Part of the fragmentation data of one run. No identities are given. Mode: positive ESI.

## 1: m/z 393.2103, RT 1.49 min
57.0711 = 1; 81.0229 = 1; 101.0935 = 1; 112.0223 = 4; 121.8823 = 1; 123.9066 = 1; 149.0239 = 10; 150.0272 = 1; 268.9657 = 1; 275.7344 = 1; 280.9523 = 2; 281.9491 = 1; 320.6981 = 1; 337.1072 = 1; 393.2104 = 100

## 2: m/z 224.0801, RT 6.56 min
58.0810 = 3; 62.9829 = 3; 92.0420 = 3; 94.8744 = 3; 111.0144 = 23; 112.0179 = 5; 113.0101 = 20; 116.9162 = 3; 138.9392 = 3; 207.2494 = 3; 222.0246 = 23; 224.0803 = 100

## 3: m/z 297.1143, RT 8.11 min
128.0503 = 2; 146.0603 = 1; 211.0585 = 2; 225.0740 = 1; 271.0798 = 2; 297.1143 = 100

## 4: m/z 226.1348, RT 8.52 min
116.0496 = 1; 143.0608 = 3; 186.0669 = 13; 196.0871 = 1; 226.1347 = 100

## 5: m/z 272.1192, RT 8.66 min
128.0504 = 1; 272.1190 = 100

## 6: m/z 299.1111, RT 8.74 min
58.0662 = 3; 70.9830 = 1; 86.0973 = 1; 92.0437 = 1; 101.9549 = 1; 166.8051 = 1; 186.0670 = 11; 187.0713 = 1; 210.8545 = 1; 211.0584 = 11; 225.0740 = 1; 270.1036 = 6; 271.0791 = 9; 295.8699 = 1; 297.1142 = 4; 299.1111 = 100

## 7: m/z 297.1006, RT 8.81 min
89.0411 = 2; 133.0656 = 10; 158.0532 = 4; 183.7839 = 3; 206.0168 = 2; 211.0587 = 23; 225.0740 = 10; 269.2552 = 3; 271.0793 = 14; 297.1003 = 100

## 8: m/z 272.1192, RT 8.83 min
109.1020 = 1; 272.1190 = 100

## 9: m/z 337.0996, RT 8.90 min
295.0892 = 100; 296.0924 = 16; 337.0997 = 36

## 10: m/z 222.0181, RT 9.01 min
111.0143 = 100; 112.0175 = 6; 187.0330 = 9; 188.0411 = 9

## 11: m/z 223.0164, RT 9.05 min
111.0144 = 42; 112.0177 = 6; 113.0102 = 6; 221.0210 = 100; 223.0167 = 39

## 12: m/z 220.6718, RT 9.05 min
111.0144 = 100; 112.0176 = 5; 187.0331 = 8; 188.0412 = 9

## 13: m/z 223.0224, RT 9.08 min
111.0145 = 25; 221.0211 = 100

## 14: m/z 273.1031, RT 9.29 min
245.1080 = 1; 273.1031 = 100

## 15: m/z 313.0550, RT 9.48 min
59.0615 = 1; 209.1180 = 2; 219.0577 = 4; 237.1133 = 1; 253.0187 = 12; 254.0219 = 1; 255.0156 = 2; 273.1030 = 16; 297.1147 = 1; 313.0552 = 100

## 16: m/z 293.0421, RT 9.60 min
157.0501 = 6; 201.0470 = 15; 219.0578 = 100; 235.0526 = 29; 237.0158 = 12

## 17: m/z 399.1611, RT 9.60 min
270.1027 = 4; 372.1481 = 1; 399.1614 = 100

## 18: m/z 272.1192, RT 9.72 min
271.1237 = 1; 272.1191 = 100; 272.2960 = 2

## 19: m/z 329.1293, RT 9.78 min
98.9850 = 6; 219.0053 = 10; 273.1031 = 100; 274.1065 = 17

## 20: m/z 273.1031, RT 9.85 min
271.0866 = 1; 273.1031 = 100

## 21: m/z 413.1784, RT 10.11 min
59.0615 = 89; 119.0861 = 30; 269.0952 = 9; 270.1033 = 47; 271.1113 = 33; 287.1294 = 10; 355.1255 = 100; 356.1296 = 22; 384.1500 = 10

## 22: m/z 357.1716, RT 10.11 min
219.0575 = 7; 270.1031 = 13; 271.1093 = 5; 272.1191 = 4; 273.1029 = 81; 274.1064 = 16; 287.1298 = 57; 288.1334 = 8; 289.0981 = 4; 339.1612 = 10; 355.1254 = 100; 357.1716 = 58

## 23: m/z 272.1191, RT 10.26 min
270.1035 = 4; 272.1190 = 100

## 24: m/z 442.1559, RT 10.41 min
400.1455 = 100; 401.1486 = 26; 424.1560 = 5; 442.1556 = 14

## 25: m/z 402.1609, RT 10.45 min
130.0657 = 11; 273.1029 = 100; 274.1064 = 18; 400.1450 = 8; 402.1610 = 76

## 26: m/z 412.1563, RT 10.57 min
255.0923 = 16; 256.0999 = 8; 269.0955 = 100; 270.0991 = 17; 271.0543 = 7; 384.1504 = 62; 385.1537 = 18; 412.1564 = 21

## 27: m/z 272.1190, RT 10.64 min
270.1038 = 1; 272.1190 = 100

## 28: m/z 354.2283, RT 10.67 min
57.0710 = 4; 85.0294 = 100; 175.1124 = 14; 203.1074 = 8; 221.1181 = 77; 222.1216 = 9

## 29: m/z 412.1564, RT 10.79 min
255.0924 = 13; 256.1000 = 5; 269.0955 = 5; 270.1033 = 8; 271.1109 = 11; 384.1504 = 100; 385.1536 = 25; 412.1564 = 14

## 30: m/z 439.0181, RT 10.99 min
264.0587 = 5; 265.0686 = 18; 296.0320 = 75; 297.0403 = 68; 297.0574 = 13; 298.0430 = 5; 326.9958 = 6; 328.0042 = 19; 329.0118 = 100; 330.0146 = 20; 439.0187 = 73

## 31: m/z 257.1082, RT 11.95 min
139.0030 = 1; 257.1080 = 100

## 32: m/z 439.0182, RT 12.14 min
264.0597 = 6; 265.0675 = 24; 296.0319 = 26; 297.0401 = 75; 297.0575 = 12; 298.0429 = 9; 328.0039 = 100; 329.0115 = 88; 330.0159 = 12; 331.0082 = 5; 439.0182 = 29

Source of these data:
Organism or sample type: Homo sapiens
Instrument: Q Exactive
Run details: material: cultured cells
Study: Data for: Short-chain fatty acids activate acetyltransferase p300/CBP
